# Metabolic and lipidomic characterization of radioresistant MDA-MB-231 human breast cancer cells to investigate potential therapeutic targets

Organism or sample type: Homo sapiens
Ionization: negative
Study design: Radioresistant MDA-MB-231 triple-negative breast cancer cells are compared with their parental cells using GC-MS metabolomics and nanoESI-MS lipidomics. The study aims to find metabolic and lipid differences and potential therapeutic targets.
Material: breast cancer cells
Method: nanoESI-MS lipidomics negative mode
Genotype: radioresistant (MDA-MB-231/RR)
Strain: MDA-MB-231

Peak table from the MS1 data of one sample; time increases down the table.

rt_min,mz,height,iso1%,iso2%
0.11,604.9,2.8e3,-,-
0.11,583.8,6.1e3,-,-
0.11,718.8,3.2e3,-,-
0.11,883.6,3.2e3,-,-
0.11,807.0,6.6e3,-,-
0.11,539.3,5.2e3,-,-
0.11,598.9,3.1e3,-,-
0.11,598.6,2.8e3,-,-
0.11,611.8,6.3e3,-,-
0.11,568.1,5.7e3,-,-
0.11,863.6,4.2e3,-,-
0.11,1042.4,3.0e3,-,-
0.11,1088.1,2.9e3,-,-
0.11,745.5,2.8e3,-,-
0.11,608.9,6.3e3,-,-
0.11,818.4,5.9e3,-,-
0.11,560.0,5.1e3,-,-
0.11,748.6,5.0e3,-,-
0.11,580.1,4.4e3,-,-
0.11,594.8,4.0e3,-,-
0.11,581.9,3.7e3,-,-
0.11,888.6,3.2e3,-,-
0.11,764.5,2.9e3,-,-
0.11,762.3,2.8e3,-,-
0.12,718.6,5.8e3,-,-
0.12,588.4,3.9e3,-,-
0.12,540.0,3.8e3,-,-
0.12,581.1,3.4e3,-,-
0.12,628.1,2.8e3,-,-
0.12,583.4,6.1e3,-,-
0.12,614.0,5.5e3,-,-
0.12,783.7,3.2e3,-,-
0.12,607.2,5.2e3,-,-
0.12,597.3,4.0e3,-,-
0.12,809.9,3.7e3,-,-
0.12,606.1,3.4e3,-,-
0.12,1063.8,3.1e3,-,-
0.12,886.5,5.5e3,52,-
0.12,761.6,4.5e3,57,-
0.12,591.1,3.7e3,-,-
0.12,579.0,3.6e3,-,-
0.12,1042.5,3.3e3,64,-
0.12,1029.5,3.2e3,-,-
0.12,569.1,2.9e3,-,-
0.12,1060.7,2.8e3,-,-
0.13,595.1,5.5e3,-,-
0.13,618.2,4.0e3,44,-
0.13,558.5,5.5e3,-,-
0.13,511.1,4.8e3,-,-
0.13,539.3,4.5e3,-,-
0.13,538.6,3.9e3,-,-
0.13,509.1,4.9e3,-,-
0.13,610.6,6.7e3,-,-
0.13,606.2,4.9e3,-,-
0.13,718.7,4.5e3,-,-
0.13,809.1,3.4e3,-,-
0.13,831.6,3.1e3,-,-
0.13,1040.3,2.7e3,-,-
0.13,835.9,2.7e3,-,-
0.14,535.7,6.7e3,-,-
0.14,759.4,4.8e3,-,-
0.14,533.1,3.3e3,-,-
0.14,864.5,2.7e3,-,-
0.14,540.4,2.8e3,-,-
0.14,616.0,6.7e3,-,-
0.14,511.3,3.8e3,-,-
0.14,589.2,3.2e3,-,-
0.14,810.1,3.2e3,-,-
0.14,581.4,3.0e3,-,-
0.14,831.5,3.7e3,-,-
0.14,598.1,3.6e3,-,-
0.14,617.9,3.4e3,-,-
0.14,812.4,3.0e3,-,-
0.14,785.1,5.3e3,-,-
0.14,509.0,5.2e3,-,-
0.14,551.1,3.9e3,-,-
0.14,883.6,3.4e3,-,-
0.15,582.8,6.9e3,-,-
0.15,559.1,6.9e3,-,-
0.15,539.0,6.6e3,-,-
0.15,775.6,3.2e3,-,-
0.15,575.4,3.1e3,-,-
0.15,760.9,6.4e3,-,-
0.15,789.0,4.9e3,-,-
0.15,580.4,4.6e3,-,-
0.15,887.3,3.8e3,-,-
0.15,605.1,3.3e3,-,-
0.15,805.3,3.3e3,-,-
0.15,551.6,3.1e3,-,-
0.15,789.7,5.6e3,-,-
0.15,587.9,4.8e3,-,-
0.15,534.0,3.6e3,-,-
0.15,630.9,3.6e3,-,-
0.15,1066.1,3.5e3,-,-
0.15,861.8,3.1e3,79,-
0.15,560.5,5.6e3,-,-
0.15,721.5,4.0e3,-,-
0.15,642.1,3.1e3,-,-
0.15,582.5,6.3e3,-,-
0.15,607.9,4.9e3,-,-
0.15,578.6,4.4e3,-,-
0.15,537.9,4.3e3,-,-
0.15,783.6,3.2e3,-,-
0.16,568.1,6.0e3,-,-
0.16,576.1,5.2e3,-,-
0.16,590.1,5.0e3,-,-
0.16,508.6,3.3e3,-,-
0.16,1066.8,2.9e3,-,-
0.16,578.0,6.4e3,-,-
0.16,613.0,5.0e3,-,-
0.16,566.8,3.6e3,-,-
0.16,844.5,3.1e3,-,-
0.16,549.3,2.9e3,-,-
0.16,591.5,2.9e3,-,-
0.16,533.3,3.1e3,-,-
0.16,818.7,3.1e3,-,-
0.16,772.6,2.9e3,-,-
0.16,640.2,4.2e3,-,-
0.16,567.6,3.7e3,-,-
0.16,1039.0,3.2e3,-,-
0.16,591.5,2.9e3,-,-
0.16,596.5,5.7e3,-,-
0.16,550.4,5.1e3,-,-
0.16,747.1,3.5e3,-,-
0.17,887.6,5.9e3,-,-
0.17,558.0,4.0e3,-,-
0.17,593.2,3.9e3,-,-
0.17,1042.5,3.2e3,-,-
0.17,626.2,3.1e3,-,-
0.17,588.0,4.9e3,-,-
0.17,579.1,4.9e3,-,-
0.17,580.3,4.5e3,-,-
0.17,552.1,4.0e3,-,-
0.17,551.1,3.7e3,-,-
0.17,774.5,3.2e3,-,-
0.17,1032.0,2.7e3,84,-
0.17,583.4,5.1e3,-,-
0.17,598.0,4.0e3,-,-
0.17,575.9,3.9e3,-,-
0.17,615.3,3.9e3,-,-
0.17,864.5,3.5e3,-,-
0.17,581.2,3.2e3,-,-
0.17,552.5,3.1e3,-,-
0.18,600.0,3.8e3,-,-
0.18,883.7,3.0e3,-,-
0.18,791.4,2.8e3,-,-
0.18,807.5,6.8e3,-,-
0.18,818.4,5.5e3,-,-
0.18,719.5,4.5e3,56,-
0.18,888.5,3.7e3,-,-
0.18,834.4,3.6e3,-,-
0.18,1062.0,3.1e3,-,-
0.18,615.3,5.1e3,-,-
0.18,806.8,3.9e3,-,-
0.18,591.0,3.2e3,-,-
0.18,722.6,3.1e3,-,-
0.18,512.2,2.9e3,-,-
0.18,1038.2,2.8e3,96,-
0.18,748.6,5.9e3,-,-
0.18,835.6,4.9e3,77,-
0.18,805.5,4.5e3,-,-
0.18,617.0,4.4e3,-,-
0.18,775.6,4.0e3,-,-
0.18,784.3,3.7e3,-,-
0.18,836.5,3.6e3,-,-
0.18,863.8,3.6e3,-,-
0.18,820.4,3.5e3,-,-
0.18,861.6,3.2e3,-,-
0.18,569.2,2.9e3,58,-
0.18,1088.3,2.7e3,-,-
0.18,759.4,5.1e3,-,-
0.18,581.9,4.3e3,-,-
0.18,618.0,4.1e3,-,-
0.18,719.7,4.0e3,64,-
0.18,596.8,3.2e3,-,-
0.18,816.3,3.0e3,-,-
0.19,834.5,4.4e3,-,-
0.19,1040.6,4.2e3,53,-
0.19,591.7,3.6e3,-,-
0.19,634.1,3.2e3,-,-
0.19,539.0,6.2e3,-,-
0.19,1040.3,3.4e3,-,-
0.19,745.5,3.0e3,-,-
0.19,746.5,2.9e3,-,-
0.19,807.4,6.8e3,-,-
0.19,887.6,5.7e3,-,-
0.19,566.7,5.3e3,-,-
0.19,618.5,3.1e3,-,-
0.19,616.3,4.9e3,-,-
0.19,746.5,3.7e3,-,-
0.19,1030.5,3.3e3,48,-
0.19,1064.0,3.3e3,-,-
0.19,510.0,2.9e3,-,-
0.20,561.5,6.9e3,-,-
0.20,558.9,6.9e3,-,-
0.20,595.0,5.7e3,-,-
0.20,609.3,5.6e3,-,-
0.20,540.1,3.5e3,-,-
0.20,633.2,3.2e3,-,-
0.20,580.2,5.0e3,-,-
